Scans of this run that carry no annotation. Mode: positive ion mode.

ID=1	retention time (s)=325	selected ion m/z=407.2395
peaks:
99.0705 Th, 87
269.1662 Th, 67
308.9849 Th, 92
310.1830 Th, 67
316.0861 Th, 67
332.9162 Th, 53
351.0810 Th, 46
359.0393 Th, 46
360.9511 Th, 76
365.0906 Th, 99
365.1327 Th, 51
373.0700 Th, 51
376.0949 Th, 55
379.2967 Th, 51
405.1429 Th, 258
405.2247 Th, 64
405.2579 Th, 80
407.2412 Th, 1000

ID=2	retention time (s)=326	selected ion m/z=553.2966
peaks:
164.9739 Th, 86
169.0565 Th, 66
189.1468 Th, 66
225.0697 Th, 71
245.0630 Th, 61
248.1160 Th, 74
258.9061 Th, 69
323.1595 Th, 69
366.9855 Th, 81
399.8401 Th, 61
406.1765 Th, 63
462.1993 Th, 61
468.1464 Th, 79
482.4775 Th, 74
502.1026 Th, 69
505.9037 Th, 104
551.2786 Th, 495
553.2991 Th, 1000

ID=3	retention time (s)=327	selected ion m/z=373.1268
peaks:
173.1156 Th, 138
221.0832 Th, 122
229.0978 Th, 164
259.0559 Th, 122
277.1135 Th, 143
313.0682 Th, 275
325.0782 Th, 148
327.0526 Th, 138
330.0395 Th, 138
337.2434 Th, 122
339.0825 Th, 132
339.1871 Th, 122
343.0797 Th, 249
345.0569 Th, 302
360.0884 Th, 185
362.1458 Th, 143
371.2391 Th, 1000
373.1287 Th, 476

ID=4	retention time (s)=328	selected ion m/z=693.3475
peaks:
97.0278 Th, 96
155.0752 Th, 83
162.0836 Th, 76
243.0843 Th, 83
272.1538 Th, 86
303.2311 Th, 76
373.1242 Th, 290
407.2395 Th, 80
458.2027 Th, 76
466.2191 Th, 140
469.2114 Th, 242
476.1089 Th, 80
493.2886 Th, 89
535.5075 Th, 96
577.1145 Th, 80
595.1442 Th, 99
628.2310 Th, 80
693.3482 Th, 1000

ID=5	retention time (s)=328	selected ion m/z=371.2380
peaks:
93.0698 Th, 77
153.0184 Th, 56
231.0595 Th, 56
261.0742 Th, 68
273.0753 Th, 56
274.9360 Th, 74
283.0529 Th, 71
309.2655 Th, 56
317.0643 Th, 62
317.2006 Th, 84
322.9922 Th, 77
325.0738 Th, 77
340.0952 Th, 68
340.1797 Th, 81
341.0953 Th, 65
343.0800 Th, 130
357.0878 Th, 65
371.2393 Th, 1000

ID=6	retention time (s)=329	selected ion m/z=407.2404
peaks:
149.0082 Th, 22
178.0596 Th, 20
200.9805 Th, 24
203.0135 Th, 30
241.0085 Th, 34
265.1571 Th, 25
311.0282 Th, 25
313.1097 Th, 22
317.0362 Th, 42
322.4019 Th, 27
333.1514 Th, 52
349.1643 Th, 21
355.1572 Th, 23
367.1287 Th, 46
376.1818 Th, 30
398.2130 Th, 28
405.1446 Th, 35
407.2393 Th, 1000

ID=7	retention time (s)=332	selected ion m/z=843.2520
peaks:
119.9635 Th, 115
159.1193 Th, 123
260.2026 Th, 79
287.0632 Th, 77
336.1115 Th, 90
367.0384 Th, 85
395.1148 Th, 85
407.2036 Th, 82
407.2409 Th, 321
409.2527 Th, 219
411.1053 Th, 260
425.0815 Th, 247
440.1056 Th, 211
452.1272 Th, 74
455.1286 Th, 1000
456.1290 Th, 186
457.1332 Th, 79
598.1158 Th, 101

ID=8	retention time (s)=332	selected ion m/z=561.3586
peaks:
116.0768 Th, 70
157.0952 Th, 34
162.1294 Th, 33
181.0611 Th, 33
229.0740 Th, 36
261.0175 Th, 41
267.1575 Th, 51
287.1055 Th, 45
313.1942 Th, 37
379.2323 Th, 45
434.0773 Th, 44
472.0708 Th, 34
516.1312 Th, 37
517.2161 Th, 36
558.4094 Th, 51
559.1584 Th, 55
559.3408 Th, 105
561.3615 Th, 1000

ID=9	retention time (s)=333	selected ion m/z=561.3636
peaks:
81.0712 Th, 51
181.0640 Th, 70
209.1179 Th, 51
229.1421 Th, 53
287.9624 Th, 51
340.0087 Th, 96
355.7046 Th, 66
425.1044 Th, 76
481.1687 Th, 55
487.8838 Th, 85
505.2946 Th, 66
515.2193 Th, 74
517.1724 Th, 100
517.1917 Th, 89
519.1943 Th, 66
521.2073 Th, 59
559.3544 Th, 53
561.3608 Th, 1000

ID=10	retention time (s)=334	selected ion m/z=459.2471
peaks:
113.0369 Th, 112
147.1171 Th, 100
149.1298 Th, 79
175.1121 Th, 100
175.1467 Th, 170
189.1312 Th, 112
198.1423 Th, 91
201.0495 Th, 100
212.0499 Th, 145
333.2427 Th, 1000
334.2061 Th, 104
334.2320 Th, 91
345.1242 Th, 100
367.7172 Th, 158
372.0554 Th, 191
409.0856 Th, 141
457.2736 Th, 87
459.2508 Th, 104

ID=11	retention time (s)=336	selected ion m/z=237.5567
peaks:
81.0315 Th, 500
92.0550 Th, 250
149.1135 Th, 568
188.9826 Th, 432
190.0147 Th, 727
193.1190 Th, 1000
195.0428 Th, 705
204.0132 Th, 682
213.9189 Th, 614
219.0364 Th, 409
229.0289 Th, 659
231.9357 Th, 409

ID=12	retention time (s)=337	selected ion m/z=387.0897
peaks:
196.0780 Th, 299
227.0532 Th, 464
245.0661 Th, 309
300.0622 Th, 392
312.0572 Th, 309
313.0738 Th, 381
315.0914 Th, 722
316.0636 Th, 289
331.0727 Th, 1000
341.0600 Th, 557
356.0906 Th, 722
357.0977 Th, 402
359.0270 Th, 330
359.0738 Th, 402
361.0953 Th, 309
363.0355 Th, 289
374.0934 Th, 412
387.0923 Th, 649

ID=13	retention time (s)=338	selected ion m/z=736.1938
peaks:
82.0270 Th, 26
159.1127 Th, 26
276.2145 Th, 26
366.0652 Th, 51
377.2240 Th, 76
379.2423 Th, 894
380.2505 Th, 279
381.0931 Th, 1000
382.0979 Th, 160
382.8195 Th, 25
403.0815 Th, 24
432.0820 Th, 29
489.5049 Th, 48
520.9367 Th, 23
578.6282 Th, 25
626.0755 Th, 25
719.3886 Th, 37
721.4531 Th, 25

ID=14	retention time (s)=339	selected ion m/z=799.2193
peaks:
250.9291 Th, 121
323.1410 Th, 111
379.2421 Th, 1000
380.2410 Th, 443
381.0956 Th, 514
382.0963 Th, 111
385.1045 Th, 93
403.0766 Th, 96
411.0655 Th, 139
426.0928 Th, 99
426.1280 Th, 90
427.1268 Th, 99
441.1143 Th, 792
442.1125 Th, 282
479.2936 Th, 84
627.0131 Th, 111
713.9197 Th, 93
796.5345 Th, 99

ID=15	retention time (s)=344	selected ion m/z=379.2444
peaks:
117.0886 Th, 65
249.9119 Th, 102
276.9831 Th, 31
328.9982 Th, 31
337.0189 Th, 43
338.9437 Th, 62
346.3968 Th, 65
367.0528 Th, 57
375.3129 Th, 43
377.1620 Th, 62
377.2300 Th, 71
379.2455 Th, 1000

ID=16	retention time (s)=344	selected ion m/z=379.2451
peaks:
191.0081 Th, 140
199.0063 Th, 72
250.9313 Th, 92
254.0787 Th, 89
273.1800 Th, 92
285.0905 Th, 89
289.0043 Th, 75
316.0317 Th, 102
318.2134 Th, 61
336.7582 Th, 65
362.1954 Th, 126
363.1393 Th, 75
366.2474 Th, 99
375.1098 Th, 58
377.0617 Th, 68
377.0981 Th, 78
377.1320 Th, 123
379.2411 Th, 1000

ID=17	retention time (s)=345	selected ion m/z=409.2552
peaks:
135.0073 Th, 58
140.9233 Th, 67
221.0795 Th, 94
251.0871 Th, 98
273.1351 Th, 46
299.0880 Th, 55
321.0725 Th, 58
342.9302 Th, 55
355.0081 Th, 70
356.0872 Th, 52
367.0736 Th, 82
371.2453 Th, 61
406.9904 Th, 49
407.2317 Th, 70
409.2535 Th, 1000

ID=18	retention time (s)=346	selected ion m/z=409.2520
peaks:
81.0709 Th, 68
149.0129 Th, 88
187.0255 Th, 71
207.0406 Th, 58
247.0462 Th, 71
258.0728 Th, 75
321.1882 Th, 101
332.9491 Th, 65
343.1296 Th, 65
351.2441 Th, 75
354.1806 Th, 68
381.0580 Th, 65
396.0695 Th, 68
398.1890 Th, 81
398.2422 Th, 88
407.2050 Th, 101
407.2385 Th, 110
409.2526 Th, 1000

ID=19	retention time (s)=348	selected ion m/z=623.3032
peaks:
323.1442 Th, 1000
324.1447 Th, 215
325.1512 Th, 60
621.4188 Th, 335

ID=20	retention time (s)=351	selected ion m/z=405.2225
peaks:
148.1151 Th, 124
169.0067 Th, 98
183.0303 Th, 65
245.0991 Th, 75
269.1815 Th, 140
277.2106 Th, 81
279.0347 Th, 75
285.0763 Th, 78
287.1732 Th, 65
293.0610 Th, 85
305.0664 Th, 111
349.1657 Th, 88
357.0936 Th, 114
365.1608 Th, 68
373.0810 Th, 78
380.1123 Th, 72
403.1317 Th, 130
405.2203 Th, 1000

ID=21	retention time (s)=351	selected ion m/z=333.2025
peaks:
105.0363 Th, 62
149.0609 Th, 64
150.0624 Th, 50
165.0444 Th, 56
210.0300 Th, 59
240.0328 Th, 59
273.1044 Th, 53
277.1760 Th, 64
279.8279 Th, 45
282.0858 Th, 95
331.6889 Th, 70
333.2005 Th, 1000

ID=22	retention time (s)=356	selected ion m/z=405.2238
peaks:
97.0997 Th, 33
117.0874 Th, 31
174.0689 Th, 42
219.0919 Th, 34
314.0451 Th, 36
317.0215 Th, 60
331.1113 Th, 32
332.0498 Th, 86
347.0731 Th, 82
357.0572 Th, 76
358.0651 Th, 35
359.0247 Th, 35
367.1767 Th, 44
375.0651 Th, 141
389.0901 Th, 33
390.0991 Th, 61
403.1364 Th, 43
405.2250 Th, 1000

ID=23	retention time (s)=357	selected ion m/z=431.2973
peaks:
103.0427 Th, 43
139.0049 Th, 33
140.0662 Th, 28
169.1038 Th, 41
207.0513 Th, 32
222.1414 Th, 55
240.1255 Th, 35
267.1665 Th, 36
287.0425 Th, 41
297.1753 Th, 43
331.0678 Th, 54
340.1976 Th, 47
356.9130 Th, 49
403.0080 Th, 36
418.0936 Th, 54
429.2461 Th, 47
429.2780 Th, 112
431.2962 Th, 1000

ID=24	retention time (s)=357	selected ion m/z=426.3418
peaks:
101.0951 Th, 101
117.0885 Th, 623
118.0934 Th, 140
135.1002 Th, 97
150.0644 Th, 109
175.1322 Th, 144
176.1385 Th, 97
211.0936 Th, 101
270.0565 Th, 105
286.0369 Th, 175
291.2126 Th, 140
301.0647 Th, 241
315.0354 Th, 113
329.0654 Th, 666
329.1584 Th, 105
330.0735 Th, 1000
358.3235 Th, 121
409.3123 Th, 202

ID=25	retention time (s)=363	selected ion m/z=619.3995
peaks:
117.0667 Th, 63
177.1127 Th, 88
221.1371 Th, 69
225.9317 Th, 63
247.0811 Th, 74
285.1048 Th, 72
323.1355 Th, 72
357.9810 Th, 83
417.4944 Th, 72
437.0225 Th, 94
543.0604 Th, 74
547.1224 Th, 83
573.1219 Th, 74
604.4124 Th, 74
614.4648 Th, 80
616.4240 Th, 77
617.1780 Th, 66
619.4002 Th, 1000

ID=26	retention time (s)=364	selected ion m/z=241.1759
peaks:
81.0298 Th, 1000
97.0600 Th, 115
99.0411 Th, 157
109.0608 Th, 77
113.0427 Th, 115
139.0724 Th, 568
142.0612 Th, 380
153.0887 Th, 547
160.0724 Th, 84
163.0714 Th, 94
166.0710 Th, 105
168.0955 Th, 80
181.0302 Th, 84
183.1310 Th, 160
190.1687 Th, 115
211.1301 Th, 136
221.1095 Th, 118
226.0337 Th, 181

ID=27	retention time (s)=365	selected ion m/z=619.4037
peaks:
107.0851 Th, 65
115.0337 Th, 63
173.1146 Th, 56
207.1360 Th, 89
233.1814 Th, 68
285.0473 Th, 56
323.1409 Th, 63
330.9957 Th, 75
349.1951 Th, 56
381.1229 Th, 56
397.2067 Th, 61
435.0263 Th, 72
513.0042 Th, 68
540.0056 Th, 61
541.1030 Th, 63
591.7630 Th, 65
617.2584 Th, 82
619.4028 Th, 1000

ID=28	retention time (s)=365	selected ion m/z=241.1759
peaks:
81.0313 Th, 1000
109.0609 Th, 45
110.0688 Th, 145
139.0710 Th, 312
140.0752 Th, 106
142.0599 Th, 96
150.0168 Th, 68
153.0868 Th, 511
183.1384 Th, 232
206.0512 Th, 90
211.1254 Th, 58
223.0576 Th, 61
226.1170 Th, 84
227.0320 Th, 48

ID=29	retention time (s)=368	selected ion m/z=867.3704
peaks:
211.0117 Th, 21
257.0227 Th, 32
271.1768 Th, 27
283.2166 Th, 24
351.1904 Th, 38
373.2374 Th, 22
403.2479 Th, 24
437.1880 Th, 55
438.2058 Th, 35
453.1679 Th, 1000
454.1259 Th, 23
454.1695 Th, 213
455.1705 Th, 198
773.8461 Th, 20
781.2151 Th, 23

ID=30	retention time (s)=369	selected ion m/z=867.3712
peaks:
127.0446 Th, 128
197.0979 Th, 123
311.9225 Th, 109
332.2227 Th, 142
365.2502 Th, 166
381.0559 Th, 118
453.1639 Th, 1000
454.1684 Th, 327
455.1651 Th, 355
479.0929 Th, 118
539.2315 Th, 152
540.2679 Th, 114
552.1204 Th, 142
586.3647 Th, 128
622.0291 Th, 142
650.7932 Th, 114
655.4287 Th, 133
773.5481 Th, 194

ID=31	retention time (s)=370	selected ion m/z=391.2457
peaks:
169.0098 Th, 77
197.0046 Th, 53
203.1380 Th, 38
313.0676 Th, 75
327.0686 Th, 39
328.0865 Th, 42
331.0791 Th, 123
341.0611 Th, 128
354.8887 Th, 44
356.0864 Th, 53
359.0744 Th, 193
360.0747 Th, 50
373.0804 Th, 72
374.0964 Th, 137
382.2002 Th, 44
389.1233 Th, 508
389.2257 Th, 62
391.2451 Th, 1000

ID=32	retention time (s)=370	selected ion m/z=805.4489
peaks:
251.0877 Th, 28
287.1582 Th, 47
379.0382 Th, 33
389.1304 Th, 28
391.2379 Th, 58
395.3362 Th, 28
415.2202 Th, 44
437.0971 Th, 33
437.1910 Th, 1000
438.1924 Th, 240
439.1930 Th, 107
464.9483 Th, 30
507.1383 Th, 32
578.3624 Th, 28
718.1940 Th, 30
771.3428 Th, 38
801.5138 Th, 62
802.5067 Th, 32

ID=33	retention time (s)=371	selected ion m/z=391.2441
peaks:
151.0616 Th, 48
215.0667 Th, 52
227.0521 Th, 58
245.0430 Th, 50
273.9385 Th, 50
283.1700 Th, 60
301.0254 Th, 90
315.0524 Th, 50
331.0461 Th, 50
331.0800 Th, 92
355.0794 Th, 62
356.0857 Th, 112
359.0737 Th, 157
360.0712 Th, 60
374.0997 Th, 92
389.1208 Th, 789
389.2370 Th, 52
391.2420 Th, 1000

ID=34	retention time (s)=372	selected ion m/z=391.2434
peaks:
109.0663 Th, 81
151.0811 Th, 58
162.9996 Th, 99
165.0480 Th, 106
169.0107 Th, 83
190.0881 Th, 71
273.0384 Th, 111
313.0670 Th, 91
328.0936 Th, 101
331.0829 Th, 301
332.0972 Th, 63
344.0545 Th, 71
353.1167 Th, 63
359.0768 Th, 268
373.0922 Th, 66
375.1005 Th, 73
389.1250 Th, 1000
391.2461 Th, 457

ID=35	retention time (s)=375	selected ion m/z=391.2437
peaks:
91.0534 Th, 23
127.0139 Th, 28
133.1060 Th, 27
163.0585 Th, 29
290.1266 Th, 32
315.0463 Th, 23
321.1635 Th, 26
326.0889 Th, 38
331.0828 Th, 65
332.0773 Th, 24
348.9363 Th, 32
353.0072 Th, 24
356.0898 Th, 109
357.2044 Th, 25
359.0700 Th, 75
374.0762 Th, 38
389.1205 Th, 519
391.2455 Th, 1000

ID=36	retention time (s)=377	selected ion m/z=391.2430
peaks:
156.1004 Th, 63
211.0954 Th, 63
264.1143 Th, 52
271.0533 Th, 63
297.1835 Th, 65
313.0675 Th, 59
323.9671 Th, 59
328.0959 Th, 54
331.0817 Th, 135
341.0731 Th, 74
356.0869 Th, 139
359.0764 Th, 235
370.8846 Th, 70
375.0971 Th, 109
377.1714 Th, 57
389.1194 Th, 1000
389.2413 Th, 59
391.2437 Th, 848

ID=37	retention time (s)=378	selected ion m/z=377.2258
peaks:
183.0360 Th, 85
239.0319 Th, 81
243.0930 Th, 166
244.0692 Th, 98
271.0583 Th, 55
286.0776 Th, 68
295.1212 Th, 106
310.8981 Th, 85
315.1880 Th, 55
318.9406 Th, 47
323.9138 Th, 60
336.1668 Th, 94
345.0721 Th, 128
373.2254 Th, 60
374.8931 Th, 64
375.1457 Th, 81
375.2177 Th, 630
377.2292 Th, 1000

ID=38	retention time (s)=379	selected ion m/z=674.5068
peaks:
149.0965 Th, 234
175.1307 Th, 672
193.0851 Th, 222
213.1580 Th, 146
227.1304 Th, 164
233.1691 Th, 544
237.0761 Th, 164
242.9813 Th, 152
261.2829 Th, 187
302.9528 Th, 140
331.2906 Th, 170
367.2756 Th, 187
429.2155 Th, 170
441.1328 Th, 164
525.1916 Th, 181
606.0199 Th, 175
657.4618 Th, 199
674.5065 Th, 1000

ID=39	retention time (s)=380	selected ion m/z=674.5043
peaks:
81.0330 Th, 185
117.0925 Th, 1000
233.1718 Th, 222
234.1708 Th, 178
264.9065 Th, 244
316.1949 Th, 215
367.2468 Th, 200
384.4513 Th, 244
448.2322 Th, 193
527.4849 Th, 222
534.2267 Th, 215
651.0618 Th, 230
657.9194 Th, 289
658.4662 Th, 200
671.3771 Th, 200
671.4078 Th, 193
672.2376 Th, 193
674.5104 Th, 911

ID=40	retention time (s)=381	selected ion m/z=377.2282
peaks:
121.0249 Th, 70
195.0028 Th, 51
238.1195 Th, 56
243.1172 Th, 43
284.8970 Th, 81
287.0488 Th, 65
287.0934 Th, 51
307.0996 Th, 43
311.0562 Th, 65
314.0872 Th, 140
314.1335 Th, 48
335.1490 Th, 51
339.1819 Th, 54
345.2815 Th, 78
360.0814 Th, 185
367.0849 Th, 48
375.1169 Th, 145
377.2265 Th, 1000

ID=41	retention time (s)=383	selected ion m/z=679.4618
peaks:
121.1038 Th, 103
127.0386 Th, 63
262.2255 Th, 90
353.1342 Th, 66
354.2640 Th, 103
355.1945 Th, 70
396.0827 Th, 106
443.0659 Th, 113
443.2043 Th, 90
511.6161 Th, 153
515.3641 Th, 70
544.1745 Th, 66
552.9633 Th, 93
568.2214 Th, 76
601.1664 Th, 70
663.2711 Th, 73
675.5056 Th, 70
679.4681 Th, 1000

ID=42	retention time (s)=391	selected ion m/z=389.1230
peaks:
89.0568 Th, 104
145.0451 Th, 179
163.0423 Th, 104
165.0499 Th, 113
169.0139 Th, 113
188.9368 Th, 146
247.9724 Th, 118
263.9890 Th, 104
273.0982 Th, 118
287.0550 Th, 104
311.1204 Th, 104
325.0984 Th, 104
331.0819 Th, 113
356.0848 Th, 349
357.0925 Th, 151
359.0726 Th, 132
372.2265 Th, 109
389.1244 Th, 1000

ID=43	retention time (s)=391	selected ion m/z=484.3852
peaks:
117.0901 Th, 176
151.0252 Th, 142
159.1344 Th, 260
175.1111 Th, 123
175.1334 Th, 418
233.1874 Th, 180
248.9647 Th, 146
260.9981 Th, 111
275.1157 Th, 111
291.2154 Th, 153
294.0650 Th, 107
349.1548 Th, 134
361.3180 Th, 130
445.4845 Th, 123
467.3555 Th, 494
471.3299 Th, 199
482.2597 Th, 115
484.3866 Th, 1000

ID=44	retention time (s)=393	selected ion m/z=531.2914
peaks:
165.0914 Th, 106
177.1150 Th, 56
203.1572 Th, 48
214.9850 Th, 48
277.2129 Th, 82
307.1381 Th, 111
307.1777 Th, 56
326.9587 Th, 65
365.1642 Th, 57
379.2227 Th, 45
423.2377 Th, 48
445.1073 Th, 70
450.9975 Th, 50
452.4964 Th, 50
510.1501 Th, 45
515.3770 Th, 56
529.3290 Th, 57
531.2891 Th, 1000

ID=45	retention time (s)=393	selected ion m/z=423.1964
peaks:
237.0582 Th, 76
260.1701 Th, 87
275.9749 Th, 64
289.1808 Th, 60
295.0898 Th, 57
342.9626 Th, 76
348.0854 Th, 87
362.9214 Th, 72
369.1288 Th, 64
375.9382 Th, 76
385.8336 Th, 91
403.2573 Th, 72
415.2476 Th, 87
423.2021 Th, 1000

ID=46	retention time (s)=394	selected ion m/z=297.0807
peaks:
190.9976 Th, 101
192.9776 Th, 90
194.9911 Th, 103
209.0085 Th, 162
225.0401 Th, 372
226.0429 Th, 166
227.0193 Th, 259
228.9967 Th, 127
248.9891 Th, 142
265.0189 Th, 142
266.9954 Th, 682
268.0027 Th, 133
281.0480 Th, 413
282.0513 Th, 183
283.0254 Th, 1000
284.0290 Th, 400
285.0230 Th, 146
297.0819 Th, 144

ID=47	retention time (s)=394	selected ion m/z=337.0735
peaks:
135.1203 Th, 23
147.1099 Th, 48
214.0903 Th, 27
225.0679 Th, 26
226.0596 Th, 26
227.0406 Th, 30
227.9997 Th, 22
229.0335 Th, 29
243.0196 Th, 23
249.9696 Th, 37
283.9713 Th, 31
284.0345 Th, 34
299.0610 Th, 67
299.1204 Th, 37
300.0092 Th, 20
300.0747 Th, 26
335.2196 Th, 18
337.0756 Th, 1000

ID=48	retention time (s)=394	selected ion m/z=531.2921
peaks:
85.0999 Th, 67
87.0486 Th, 111
163.0623 Th, 76
256.0775 Th, 73
285.1443 Th, 87
336.1071 Th, 82
350.9232 Th, 102
380.1313 Th, 76
400.0912 Th, 79
403.0215 Th, 79
403.2092 Th, 73
409.2939 Th, 70
455.9963 Th, 73
464.0724 Th, 87
498.4946 Th, 96
524.2489 Th, 70
529.2634 Th, 96
531.2894 Th, 1000

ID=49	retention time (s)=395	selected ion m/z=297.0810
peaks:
178.9632 Th, 60
190.9963 Th, 65
223.0273 Th, 69
225.0415 Th, 583
226.0378 Th, 126
227.0335 Th, 67
229.0002 Th, 95
248.9834 Th, 115
265.0170 Th, 123
266.9975 Th, 717
267.9987 Th, 100
268.9948 Th, 79
281.0493 Th, 300
283.0274 Th, 1000
284.0293 Th, 248
285.0030 Th, 77
285.0286 Th, 198
297.0834 Th, 83

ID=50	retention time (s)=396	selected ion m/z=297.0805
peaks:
169.0097 Th, 82
178.9944 Th, 72
186.0932 Th, 82
225.0403 Th, 385
227.0296 Th, 154
228.0256 Th, 75
248.9847 Th, 149
249.9924 Th, 72
259.0867 Th, 80
265.0139 Th, 57
266.0157 Th, 119
266.9953 Th, 552
267.9980 Th, 182
268.9969 Th, 159
281.0487 Th, 224
283.0300 Th, 1000
284.0386 Th, 147
285.0268 Th, 149

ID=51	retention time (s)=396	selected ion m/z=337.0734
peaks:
135.0794 Th, 57
145.1069 Th, 55
151.1021 Th, 53
204.1024 Th, 57
207.0332 Th, 48
217.1530 Th, 57
228.0388 Th, 44
230.0241 Th, 67
242.9993 Th, 48
267.0014 Th, 34
273.1784 Th, 46
293.1864 Th, 30
300.0360 Th, 53
301.1738 Th, 41
302.0576 Th, 44
319.2169 Th, 28
320.9958 Th, 39
337.0727 Th, 1000

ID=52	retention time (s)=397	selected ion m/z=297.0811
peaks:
83.0836 Th, 286
131.0733 Th, 264
147.0767 Th, 220
147.1313 Th, 352
165.0290 Th, 406
225.0419 Th, 1000
227.0247 Th, 297
247.0121 Th, 242
257.1128 Th, 363
259.9186 Th, 220
265.0222 Th, 417
266.9636 Th, 308
267.0013 Th, 571
279.2297 Th, 253
281.0432 Th, 583
283.0328 Th, 363
284.3147 Th, 253
295.1937 Th, 253

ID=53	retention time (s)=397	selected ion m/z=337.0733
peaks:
158.9201 Th, 76
187.1080 Th, 79
219.8735 Th, 50
228.0451 Th, 99
235.1040 Th, 96
241.0197 Th, 66
258.8226 Th, 66
263.0206 Th, 66
281.0218 Th, 46
299.0624 Th, 139
337.0727 Th, 1000

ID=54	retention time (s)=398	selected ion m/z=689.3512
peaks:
147.0443 Th, 52
148.0811 Th, 39
156.0919 Th, 58
166.0816 Th, 60
359.0286 Th, 50
363.1256 Th, 44
378.2262 Th, 42
383.1687 Th, 46
465.1929 Th, 68
467.2097 Th, 73
469.8475 Th, 42
488.3144 Th, 79
509.3274 Th, 44
557.3421 Th, 48
576.0607 Th, 42
653.2302 Th, 48
681.3323 Th, 46
689.3506 Th, 1000

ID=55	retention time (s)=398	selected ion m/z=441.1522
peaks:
119.0829 Th, 89
124.9971 Th, 83
199.0153 Th, 92
200.0528 Th, 83
266.0630 Th, 114
291.2155 Th, 86
314.0647 Th, 117
324.1606 Th, 92
327.0404 Th, 156
343.0830 Th, 1000
344.0906 Th, 575
345.0814 Th, 254
349.0627 Th, 92
375.1451 Th, 117
391.2064 Th, 86
405.1645 Th, 86
438.2277 Th, 140
441.1499 Th, 267

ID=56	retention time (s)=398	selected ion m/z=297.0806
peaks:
89.0535 Th, 596
149.0911 Th, 574
165.1110 Th, 702
211.0022 Th, 383
219.1685 Th, 426
225.0414 Th, 468
226.0412 Th, 830
241.0967 Th, 404
266.9955 Th, 808
267.9960 Th, 447
269.9305 Th, 787
269.9991 Th, 426
281.0507 Th, 872
283.0194 Th, 1000
284.0265 Th, 341
295.1776 Th, 596

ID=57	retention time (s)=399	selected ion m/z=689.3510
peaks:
133.0916 Th, 66
145.0483 Th, 41
177.1040 Th, 60
202.0842 Th, 64
233.1917 Th, 75
273.1935 Th, 40
321.0323 Th, 41
369.1259 Th, 37
400.1617 Th, 42
465.2036 Th, 93
466.2094 Th, 61
488.3383 Th, 37
489.3153 Th, 37
573.0264 Th, 40
591.4991 Th, 48
627.7053 Th, 41
641.9014 Th, 36
689.3527 Th, 1000

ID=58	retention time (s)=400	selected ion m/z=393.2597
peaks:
80.9446 Th, 64
133.0618 Th, 37
168.0039 Th, 39
195.0941 Th, 52
209.1223 Th, 48
229.1507 Th, 66
251.0706 Th, 52
287.0538 Th, 66
291.1560 Th, 54
301.0606 Th, 35
313.7097 Th, 39
352.0822 Th, 50
357.2347 Th, 43
363.1614 Th, 45
376.2279 Th, 48
378.1341 Th, 72
391.2157 Th, 45
393.2577 Th, 1000

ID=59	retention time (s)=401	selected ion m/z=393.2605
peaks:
135.0775 Th, 50
190.9210 Th, 35
191.0747 Th, 53
198.9595 Th, 37
205.0811 Th, 39
212.9281 Th, 55
221.0452 Th, 42
224.0451 Th, 42
233.9428 Th, 50
241.9329 Th, 61
315.9407 Th, 35
316.0573 Th, 39
320.9821 Th, 35
328.1040 Th, 37
347.1839 Th, 48
372.0981 Th, 50
377.3488 Th, 94
393.2589 Th, 1000

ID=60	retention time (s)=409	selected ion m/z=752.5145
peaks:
133.0734 Th, 98
133.0889 Th, 221
175.1031 Th, 98
233.1881 Th, 255
235.1242 Th, 115
239.1509 Th, 128
278.2128 Th, 119
281.1068 Th, 140
284.0707 Th, 106
365.2513 Th, 115
405.0459 Th, 149
459.1349 Th, 102
503.0370 Th, 111
521.6354 Th, 98
589.3954 Th, 132
653.1837 Th, 132
735.4924 Th, 375
752.5186 Th, 1000

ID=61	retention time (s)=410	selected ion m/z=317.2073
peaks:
135.0788 Th, 56
144.9265 Th, 79
165.0744 Th, 82
167.0443 Th, 62
177.0900 Th, 94
194.0436 Th, 74
195.0424 Th, 65
195.0970 Th, 68
203.0766 Th, 68
211.1256 Th, 68
223.0631 Th, 109
226.0135 Th, 59
269.1409 Th, 82
270.1016 Th, 76
299.1980 Th, 103
300.2020 Th, 56
315.1991 Th, 94
317.2060 Th, 1000

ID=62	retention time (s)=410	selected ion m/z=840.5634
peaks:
89.0607 Th, 169
113.1312 Th, 84
131.0700 Th, 240
133.0835 Th, 263
265.1629 Th, 114
316.1543 Th, 88
336.9887 Th, 91
342.0910 Th, 101
377.1878 Th, 84
403.1206 Th, 91
505.2482 Th, 84
517.3012 Th, 91
551.2819 Th, 84
610.2595 Th, 94
626.8935 Th, 88
758.4921 Th, 84
837.4470 Th, 114
840.5688 Th, 1000

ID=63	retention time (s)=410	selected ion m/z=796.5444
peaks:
87.0407 Th, 111
155.1040 Th, 146
205.9240 Th, 119
221.1357 Th, 119
276.1928 Th, 133
288.9667 Th, 155
355.0816 Th, 133
408.8503 Th, 106
420.1148 Th, 146
485.2955 Th, 111
497.3501 Th, 190
499.2599 Th, 115
558.0626 Th, 137
663.2135 Th, 115
779.5121 Th, 186
793.4057 Th, 190
793.4477 Th, 181
796.5424 Th, 1000

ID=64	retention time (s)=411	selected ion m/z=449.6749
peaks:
76.0376 Th, 242
84.0445 Th, 430
130.0476 Th, 508
177.0306 Th, 164
195.1193 Th, 126
198.0731 Th, 126
243.0407 Th, 140
289.0478 Th, 109
303.1091 Th, 147
314.1350 Th, 140
353.0784 Th, 116
385.1542 Th, 167
387.2161 Th, 157
412.1540 Th, 136
441.1710 Th, 154
441.6678 Th, 177
447.2324 Th, 113
449.6736 Th, 1000

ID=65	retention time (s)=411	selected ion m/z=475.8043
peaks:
133.0842 Th, 1000
149.0901 Th, 353
177.1118 Th, 794
178.1144 Th, 490
199.1265 Th, 520
210.1124 Th, 755
232.1257 Th, 343
232.1501 Th, 559
243.1510 Th, 402
261.0291 Th, 402
305.1503 Th, 441
327.2006 Th, 843
349.1469 Th, 343
349.1706 Th, 333
393.2081 Th, 441
394.2250 Th, 353
437.2377 Th, 529
456.3007 Th, 539

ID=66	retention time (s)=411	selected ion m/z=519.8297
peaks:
89.0581 Th, 674
90.0620 Th, 358
133.0844 Th, 1000
177.1105 Th, 881
191.1094 Th, 307
199.1261 Th, 275
210.1123 Th, 289
232.1246 Th, 220
243.1494 Th, 307
252.1699 Th, 344
324.2477 Th, 220
348.2193 Th, 261
476.3084 Th, 220
481.2628 Th, 316
509.3395 Th, 243
511.3181 Th, 261
511.8131 Th, 248
512.3306 Th, 326

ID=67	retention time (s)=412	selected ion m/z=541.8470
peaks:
89.0588 Th, 1000
131.0685 Th, 221
133.0846 Th, 529
155.0957 Th, 198
177.1097 Th, 342
188.1018 Th, 243
210.1127 Th, 474
232.1260 Th, 294
243.1405 Th, 202
254.1432 Th, 416
265.1606 Th, 202
326.2058 Th, 276
393.2108 Th, 221
498.4886 Th, 323
507.4974 Th, 312
531.3483 Th, 202
533.3400 Th, 268
539.8683 Th, 232

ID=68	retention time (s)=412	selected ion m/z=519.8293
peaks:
89.0589 Th, 871
133.0847 Th, 1000
166.0845 Th, 253
177.0069 Th, 237
177.1111 Th, 296
188.1028 Th, 473
199.1242 Th, 231
210.1133 Th, 521
221.1379 Th, 505
243.1478 Th, 344
254.1441 Th, 296
265.1622 Th, 425
293.2008 Th, 253
296.1953 Th, 231
305.1553 Th, 242
348.2210 Th, 301
481.2672 Th, 365
508.8430 Th, 290

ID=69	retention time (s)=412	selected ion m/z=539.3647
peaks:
87.0420 Th, 186
89.0589 Th, 534
131.0688 Th, 223
133.0850 Th, 470
177.1082 Th, 332
192.1148 Th, 186
243.1482 Th, 211
254.1439 Th, 340
265.1680 Th, 150
295.6900 Th, 162
298.1766 Th, 158
315.2194 Th, 190
327.1989 Th, 174
352.9033 Th, 182
437.2321 Th, 215
477.7487 Th, 170
530.8536 Th, 231
537.3408 Th, 1000

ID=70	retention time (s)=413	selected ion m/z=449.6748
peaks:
76.0371 Th, 182
84.0438 Th, 207
130.0460 Th, 396
177.0304 Th, 86
223.0575 Th, 84
223.0818 Th, 72
258.8758 Th, 68
266.1227 Th, 68
344.1269 Th, 72
367.1567 Th, 82
388.6540 Th, 98
412.6622 Th, 80
433.6585 Th, 94
441.1562 Th, 170
441.1935 Th, 109
441.6598 Th, 96
442.1617 Th, 72
449.6735 Th, 1000

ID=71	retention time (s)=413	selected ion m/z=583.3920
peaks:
89.0619 Th, 313
131.0818 Th, 120
165.0930 Th, 138
177.1096 Th, 149
189.1278 Th, 116
199.1338 Th, 138
210.1161 Th, 247
211.1169 Th, 95
296.9397 Th, 109
388.6673 Th, 98
452.6643 Th, 185
470.9652 Th, 98
510.3384 Th, 109
521.8667 Th, 98
524.3149 Th, 98
580.3060 Th, 135
581.3659 Th, 1000
583.3930 Th, 200

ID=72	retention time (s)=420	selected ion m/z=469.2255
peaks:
151.1095 Th, 148
172.1227 Th, 113
259.2112 Th, 117
281.1047 Th, 132
299.1140 Th, 191
311.8002 Th, 163
361.1604 Th, 132
396.9001 Th, 121
408.1306 Th, 132
425.1718 Th, 113
447.2564 Th, 148
460.2259 Th, 1000
460.2824 Th, 167
460.7200 Th, 292
461.2244 Th, 218
466.2142 Th, 125
466.2752 Th, 230
469.2273 Th, 346

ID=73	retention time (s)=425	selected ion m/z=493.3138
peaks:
89.0587 Th, 101
93.0695 Th, 91
132.0891 Th, 91
133.0865 Th, 95
152.1323 Th, 139
207.1238 Th, 84
246.0907 Th, 98
272.9927 Th, 112
275.1455 Th, 78
281.9721 Th, 112
391.1964 Th, 98
412.0152 Th, 84
423.1626 Th, 142
439.1342 Th, 101
469.4914 Th, 112
491.2897 Th, 98
491.3142 Th, 132
493.3103 Th, 1000

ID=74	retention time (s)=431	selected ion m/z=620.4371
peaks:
81.0328 Th, 139
113.1227 Th, 130
133.0857 Th, 231
134.0862 Th, 171
135.0820 Th, 153
147.0761 Th, 144
209.1230 Th, 130
234.1893 Th, 139
321.2409 Th, 199
349.1766 Th, 139
396.1134 Th, 171
499.1770 Th, 144
558.0178 Th, 153
558.8600 Th, 134
603.4169 Th, 412
604.4030 Th, 231
617.3840 Th, 171
620.4431 Th, 1000

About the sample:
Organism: Citrus sinensis
Acquired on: maXis 4G
Extract: ethanol (100%)
Material: leaf
Project: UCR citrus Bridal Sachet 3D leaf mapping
